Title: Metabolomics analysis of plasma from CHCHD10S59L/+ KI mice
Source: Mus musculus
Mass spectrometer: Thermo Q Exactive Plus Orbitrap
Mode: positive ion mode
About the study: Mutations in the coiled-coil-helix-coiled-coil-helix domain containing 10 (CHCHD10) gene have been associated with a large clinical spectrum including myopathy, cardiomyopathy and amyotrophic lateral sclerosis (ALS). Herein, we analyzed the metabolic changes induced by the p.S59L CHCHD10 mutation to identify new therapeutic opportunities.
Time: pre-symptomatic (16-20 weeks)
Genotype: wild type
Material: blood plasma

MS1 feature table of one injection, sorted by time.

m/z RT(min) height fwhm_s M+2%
479.349 1.39 5.4e5 2 -
322.239 1.39 5.3e5 2 -
556.075 1.39 4.2e5 2 -
429.169 1.39 4.2e5 3 -
717.526 1.40 2.0e6 2 -
369.276 1.40 1.9e6 3 -
307.239 1.40 1.6e6 2 -
614.485 1.40 1.5e6 2 -
688.505 1.40 1.5e6 2 -
673.501 1.40 1.4e6 2 -
264.233 1.40 1.4e6 3 -
804.590 1.40 1.3e6 2 -
630.464 1.40 1.2e6 2 -
746.547 1.40 1.2e6 3 -
113.097 1.40 1.1e6 3 -
591.432 1.40 1.1e6 2 -
608.449 1.40 1.1e6 3 -
375.263 1.40 1.0e6 2 -
797.581 1.40 1.0e6 2 -
364.285 1.40 9.7e5 2 -
681.496 1.40 9.3e5 2 -
337.249 1.40 8.9e5 2 -
161.096 1.40 8.3e5 9 -
361.248 1.40 7.5e5 2 -
157.102 1.40 7.3e5 2 -
557.079 1.40 7.2e5 2 -
637.972 1.40 7.0e5 2 -
178.123 1.40 6.9e5 5 -
149.024 1.40 5.3e5 28 -
568.291 1.40 4.4e5 1 -
189.128 1.40 4.0e5 3 -
255.175 1.40 1.9e6 2 -
595.774 1.40 9.0e5 2 -
268.213 1.40 7.3e5 2 -
615.121 1.40 6.6e5 2 -
790.573 1.40 5.3e5 2 -
401.343 1.40 5.1e5 3 -
244.155 1.40 1.2e6 7 -
245.191 1.40 1.0e6 3 -
247.206 1.40 9.3e5 3 -
740.041 1.40 9.2e5 2 -
485.291 1.40 8.5e5 3 -
329.244 1.40 8.4e5 2 -
379.260 1.40 8.2e5 2 -
600.470 1.40 8.0e5 3 -
278.213 1.40 7.8e5 2 -
179.026 1.40 6.8e5 3 -
283.075 1.40 6.6e5 3 -
163.031 1.40 6.5e5 3 -
668.826 1.40 6.2e5 2 -
658.512 1.40 5.6e5 4 -
159.969 1.40 5.2e5 3 -
652.476 1.40 4.5e5 2 -
205.042 1.41 1.9e6 3 -
177.047 1.41 1.0e6 3 -
110.097 1.41 7.7e5 8 -
586.434 1.41 6.1e5 3 -
364.230 1.41 4.4e5 4 -
564.322 1.41 1.8e6 2 -
295.239 1.41 1.8e6 3 -
324.238 1.41 1.1e6 3 -
207.039 1.41 5.5e5 3 -
174.149 1.41 5.2e5 5 -
398.339 1.41 4.2e5 4 -
206.118 1.41 2.8e5 9 -
383.303 1.42 1.4e6 4 -
128.107 1.42 1.1e6 7 -
185.118 1.42 8.5e5 6 -
113.964 1.42 5.4e5 21 -
313.213 1.42 5.3e5 2 -
566.319 1.42 5.2e5 3 -
335.232 1.42 4.7e5 3 -
296.223 1.42 4.1e5 2 -
127.076 1.42 1.8e6 6 -
174.113 1.42 1.2e6 8 -
303.127 1.42 5.8e5 2 -
138.092 1.42 5.5e5 8 -
231.175 1.42 5.1e5 2 -
363.265 1.42 4.8e5 2 -
317.063 1.42 4.7e5 3 -
245.121 1.42 4.2e5 2 -
241.159 1.42 4.1e5 2 -
198.113 1.42 4.0e5 10 -
287.165 1.42 4.0e5 2 -
233.191 1.42 3.9e5 1 -
201.124 1.42 2.9e5 6 -
82.074 1.42 2.9e5 6 -
183.102 1.42 2.5e5 3 -
361.211 1.43 2.0e6 12 -
363.227 1.43 1.9e6 5 -
182.986 1.43 1.7e6 17 -
259.170 1.43 1.5e6 3 -
248.202 1.43 1.3e6 3 -
258.186 1.43 7.5e5 3 -
221.129 1.43 6.1e5 7 -
137.071 1.43 5.5e5 4 -
128.951 1.43 3.3e5 5 -
215.085 1.43 3.3e5 13 -
276.197 1.43 1.9e6 3 -
139.076 1.43 1.5e6 8 -
